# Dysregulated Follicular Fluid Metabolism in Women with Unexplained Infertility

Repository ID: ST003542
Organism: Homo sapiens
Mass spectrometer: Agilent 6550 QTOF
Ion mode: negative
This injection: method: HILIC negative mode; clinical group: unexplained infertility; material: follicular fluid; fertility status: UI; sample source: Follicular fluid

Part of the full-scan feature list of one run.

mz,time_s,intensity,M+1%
231.927,680,4.2e2,-
131.887,680,3.8e2,-
314.027,680,3.4e2,-
174.013,680,3.3e2,-
840.139,680,3.3e2,-
371.006,680,3.2e2,-
420.096,682,1.0e3,-
299.022,682,7.2e2,-
458.070,682,7.0e2,-
496.064,682,5.9e2,-
270.958,682,5.6e2,-
129.890,682,4.9e2,-
360.097,682,4.7e2,-
275.931,682,4.0e2,-
254.019,683,6.6e2,-
309.043,683,5.9e2,-
387.097,683,5.8e2,-
428.069,683,4.8e2,-
292.099,683,4.5e2,-
474.165,683,4.4e2,-
461.159,683,4.0e2,-
333.068,687,6.0e2,-
165.016,687,5.9e2,-
173.080,687,4.7e2,-
198.871,687,4.2e2,-
431.167,687,4.1e2,-
156.893,687,2.9e2,-
279.103,688,7.0e2,-
155.944,688,4.5e2,-
229.114,688,3.8e2,-
724.080,688,3.3e2,-
344.037,688,3.2e2,-
755.133,688,3.1e2,-
261.809,689,1.1e3,-
415.097,689,6.7e2,-
306.057,689,5.7e2,-
432.123,689,5.4e2,-
143.032,689,4.2e2,-
213.967,689,4.1e2,-
157.859,689,3.7e2,-
442.067,690,1.2e3,-
422.091,690,6.7e2,-
138.017,690,6.7e2,-
479.070,690,6.5e2,-
245.092,690,6.2e2,-
140.032,690,5.7e2,-
463.078,690,5.7e2,-
234.000,690,5.6e2,-
449.084,690,5.5e2,-
450.095,690,4.9e2,-
324.029,690,4.7e2,-
297.146,690,4.1e2,-
774.147,690,4.0e2,-
220.143,690,3.3e2,-
266.145,690,3.1e2,-
430.131,691,8.0e2,-
378.090,691,5.6e2,-
402.993,691,5.4e2,-
433.166,691,4.4e2,-
424.088,691,4.1e2,-
129.053,691,3.7e2,-
440.110,691,2.9e2,-
174.835,693,1.5e3,-
113.022,693,4.7e2,-
268.080,693,4.3e2,-
450.564,693,4.1e2,-
457.185,693,3.6e2,-
427.213,693,3.5e2,-
333.102,694,7.8e2,-
408.064,694,5.4e2,-
239.019,694,4.9e2,-
349.079,694,4.9e2,-
101.021,694,3.4e2,-
211.970,699,8.0e2,-
351.091,699,5.8e2,-
360.103,699,4.6e2,-
465.564,699,4.5e2,-
181.068,699,4.1e2,-
193.032,700,8.9e2,-
146.042,700,7.4e2,-
203.052,700,6.9e2,-
311.038,700,4.6e2,-
118.978,700,4.5e2,-
255.228,700,4.4e2,-
305.056,700,4.2e2,-
323.067,700,4.0e2,-
402.129,701,6.9e2,-
328.013,701,4.4e2,-
224.835,701,4.0e2,-
180.026,701,3.9e2,-
231.927,701,3.6e2,-
188.035,701,3.6e2,-
636.055,701,3.4e2,-
256.088,701,3.3e2,-
270.936,702,6.8e2,-
439.103,702,6.3e2,-
216.066,702,4.7e2,-
324.034,702,4.3e2,-
376.094,702,4.2e2,-
461.161,702,3.8e2,-
510.056,702,3.8e2,-
332.105,702,3.3e2,-
329.918,703,6.5e2,-
326.085,703,5.0e2,-
196.050,703,5.0e2,-
127.000,703,4.9e2,-
386.068,703,4.9e2,-
122.021,703,4.5e2,-
369.018,703,4.2e2,-
477.166,703,3.9e2,-
164.923,705,7.7e2,-
487.021,705,5.7e2,-
383.174,705,5.4e2,-
187.938,705,4.0e2,-
496.064,705,3.7e2,-
227.101,705,3.2e2,-
265.089,706,1.2e3,-
267.066,706,6.5e2,-
212.924,706,5.7e2,-
405.102,706,5.4e2,-
618.297,706,3.9e2,-
297.148,706,3.7e2,-
364.074,706,3.5e2,-
501.062,710,5.5e2,-
530.199,710,4.6e2,-
182.044,710,4.0e2,-
323.093,710,3.6e2,-
130.963,711,9.8e2,-
277.049,711,9.6e2,-
245.038,711,4.5e2,-
178.019,711,3.9e2,-
306.059,712,5.8e2,-
419.116,712,4.9e2,-
281.050,712,3.8e2,-
314.142,712,3.3e2,-
402.137,713,6.9e2,-
279.033,713,6.0e2,-
330.076,713,5.9e2,-
135.045,713,5.6e2,-
472.062,713,4.0e2,-
501.165,713,3.8e2,-
254.037,714,9.4e2,-
361.093,714,7.7e2,-
255.015,714,6.2e2,-
177.907,714,6.1e2,-
260.812,714,6.1e2,-
121.027,714,5.1e2,-
126.018,714,5.0e2,-
449.091,714,4.7e2,-
443.197,714,3.7e2,-
401.998,714,3.6e2,-
222.838,716,1.5e3,-
187.069,716,8.5e2,-
185.053,716,8.0e2,-
343.104,716,5.3e2,-
334.137,716,4.1e2,-
439.096,716,3.9e2,-
215.063,717,1.1e3,-
317.022,717,8.3e2,-
291.032,717,7.3e2,-
422.093,717,7.3e2,-
256.052,717,6.8e2,-
263.048,717,5.6e2,-
179.838,717,4.8e2,-
432.119,717,4.8e2,-
429.073,717,4.4e2,-
370.113,717,4.2e2,-
299.947,720,8.3e2,-
309.043,720,6.8e2,-
471.066,720,6.8e2,-
299.021,720,6.4e2,-
217.026,720,6.4e2,-
283.038,720,5.3e2,-
138.857,720,4.8e2,-
335.121,720,4.8e2,-
525.058,720,4.1e2,-
314.027,720,4.1e2,-
401.122,720,3.7e2,-
113.022,720,3.2e2,-
330.995,720,3.2e2,-
215.025,722,9.1e2,-
334.071,722,3.4e2,-
258.815,725,1.6e3,-
261.888,725,6.0e2,-
196.032,725,4.9e2,-
333.068,725,4.9e2,-
238.909,725,4.3e2,-
427.210,725,3.4e2,-
278.064,727,8.0e2,-
203.828,727,7.4e2,-
392.091,727,5.0e2,-
343.063,727,3.6e2,-
574.272,727,3.1e2,-
150.886,728,7.2e2,-
122.023,728,3.8e2,-
376.092,728,3.6e2,-
350.080,728,3.3e2,-
309.110,728,2.8e2,-
256.055,731,6.7e2,-
502.066,731,4.7e2,-
428.116,731,4.2e2,-
114.987,731,3.9e2,-
305.055,731,3.4e2,-
324.089,731,3.4e2,-
618.294,731,3.0e2,-
634.066,731,2.8e2,-
359.094,732,1.3e3,-
402.128,732,6.4e2,-
432.127,732,5.3e2,-
405.104,732,4.2e2,-
437.195,732,3.6e2,-
259.067,732,3.3e2,-
235.915,732,2.7e2,-
165.833,734,1.2e3,-
261.130,734,3.8e2,-
309.167,734,3.4e2,-
135.045,735,5.8e2,-
268.961,735,4.8e2,-
408.064,735,4.7e2,-
323.068,735,4.3e2,-
298.070,735,3.3e2,-
387.099,737,4.2e2,-
436.565,737,4.0e2,-
124.012,738,1.1e3,-
219.046,738,7.7e2,-
317.020,738,6.2e2,-
196.052,738,5.6e2,-
515.057,738,5.1e2,-
221.898,738,4.1e2,-
457.180,738,3.8e2,-
250.068,739,5.8e2,-
397.094,739,4.2e2,-
326.083,739,4.0e2,-
473.168,739,3.8e2,-
198.872,739,3.7e2,-
415.031,743,4.4e2,-
165.013,743,3.6e2,-
229.113,743,3.0e2,-
203.016,743,2.7e2,-
205.031,744,1.0e3,-
369.100,744,5.9e2,-
273.033,744,5.8e2,-
263.102,744,5.3e2,-
330.078,744,5.0e2,-
501.173,744,4.7e2,-
178.024,744,4.0e2,-
373.897,746,1.4e3,-
298.025,746,6.1e2,-
158.976,746,5.4e2,-
295.098,746,4.2e2,-
298.075,746,3.5e2,-
226.965,746,3.1e2,-
153.020,747,7.2e2,-
209.062,747,5.3e2,-
323.093,747,4.7e2,-
386.144,747,4.6e2,-
146.040,747,4.1e2,-
329.917,747,4.0e2,-
530.202,747,3.4e2,-
343.070,747,3.3e2,-
618.299,747,3.2e2,-
174.054,749,6.0e2,-
299.026,749,4.2e2,-
140.032,749,4.1e2,-
126.902,749,4.0e2,-
250.979,749,3.7e2,-
144.029,749,3.3e2,-
251.072,750,1.1e3,-
217.024,750,6.0e2,-
451.572,750,5.1e2,-
399.037,750,4.2e2,-
196.991,750,3.8e2,-
114.986,750,3.3e2,-
238.047,751,7.0e2,-
396.098,751,5.2e2,-
234.000,751,5.1e2,-
402.133,755,8.6e2,-
328.014,755,3.9e2,-
428.108,755,3.7e2,-
290.079,756,1.3e3,-
375.095,756,9.1e2,-
397.168,756,4.2e2,-
367.046,756,3.8e2,-
236.101,756,3.6e2,-
221.899,756,3.3e2,-
376.086,756,2.9e2,-
200.053,758,6.3e2,-
524.563,758,4.9e2,-
424.088,758,3.8e2,-
276.975,758,3.7e2,-
439.097,758,3.2e2,-
253.822,759,1.3e3,-
246.946,759,4.2e2,-
358.987,759,2.9e2,-
290.083,761,1.1e3,-
254.019,761,6.4e2,-
243.054,761,4.6e2,-
237.912,761,4.6e2,-
355.994,761,3.8e2,-
255.229,761,2.9e2,-
318.090,762,5.3e2,-
217.041,762,5.2e2,-
401.122,762,4.4e2,-
451.571,762,3.7e2,-
501.174,763,4.3e2,-
397.092,763,4.2e2,-
429.069,763,3.9e2,-
391.089,766,9.0e2,-
306.057,766,6.3e2,-
383.181,766,5.2e2,-
387.094,766,4.4e2,-
323.068,766,4.3e2,-
214.910,766,4.0e2,-
256.818,767,1.5e3,-
126.024,767,4.6e2,-
118.977,767,4.2e2,-
402.992,767,3.8e2,-
499.069,767,3.4e2,-
305.109,767,3.2e2,-
473.065,768,5.3e2,-
405.102,768,4.3e2,-
370.110,768,3.8e2,-
178.983,768,3.2e2,-
138.857,768,2.9e2,-
219.048,770,5.8e2,-
428.114,770,4.3e2,-
158.975,770,4.3e2,-
315.128,770,3.6e2,-
309.107,770,3.3e2,-
188.034,770,2.6e2,-
408.061,772,4.1e2,-
164.032,772,3.9e2,-
258.054,772,3.7e2,-
455.066,772,3.2e2,-
263.098,772,2.6e2,-
190.995,773,8.5e2,-
365.043,773,6.7e2,-
196.051,773,5.5e2,-
203.795,773,5.3e2,-
292.097,773,4.1e2,-
483.055,773,3.8e2,-
443.167,773,3.7e2,-
343.068,773,3.7e2,-
442.134,773,3.3e2,-
503.067,773,3.3e2,-
198.804,774,1.3e3,-
174.053,774,8.0e2,-
457.183,774,4.0e2,-
392.095,774,3.1e2,-
126.018,777,6.6e2,-
122.022,777,4.5e2,-
332.105,777,4.0e2,-
221.898,777,3.7e2,-
301.946,777,3.6e2,-
474.214,777,3.5e2,-
196.807,778,8.9e2,-
221.062,778,7.0e2,-
153.019,778,6.1e2,-
473.170,778,5.7e2,-
342.022,778,5.1e2,-
166.048,778,4.9e2,-
311.163,778,4.8e2,-
238.909,778,3.4e2,-
455.060,778,3.2e2,-
200.051,778,3.1e2,-
425.083,779,8.2e2,-
281.083,779,6.9e2,-
203.052,779,6.4e2,-
424.085,779,4.0e2,-
450.062,779,4.0e2,-
213.965,779,3.7e2,-
181.067,779,3.1e2,-
214.910,779,2.6e2,-
223.041,782,8.6e2,-
291.032,782,8.1e2,-
270.936,782,7.0e2,-
402.128,782,6.8e2,-
278.065,782,5.7e2,-
372.102,782,4.5e2,-
143.032,782,3.9e2,-
547.072,782,3.8e2,-
330.995,782,3.7e2,-
149.042,784,7.8e2,-
217.043,784,6.6e2,-
442.065,784,5.5e2,-
375.894,784,5.4e2,-
279.028,784,5.0e2,-
370.107,784,4.6e2,-
473.561,784,2.6e2,-
361.096,785,7.9e2,-
178.032,785,4.5e2,-
618.298,785,4.3e2,-
443.190,785,4.2e2,-
339.029,785,4.2e2,-
485.168,785,3.3e2,-
132.994,786,1.4e3,-
147.026,786,1.1e3,-
263.049,786,5.1e2,-
485.176,786,4.8e2,-
328.011,786,4.7e2,-
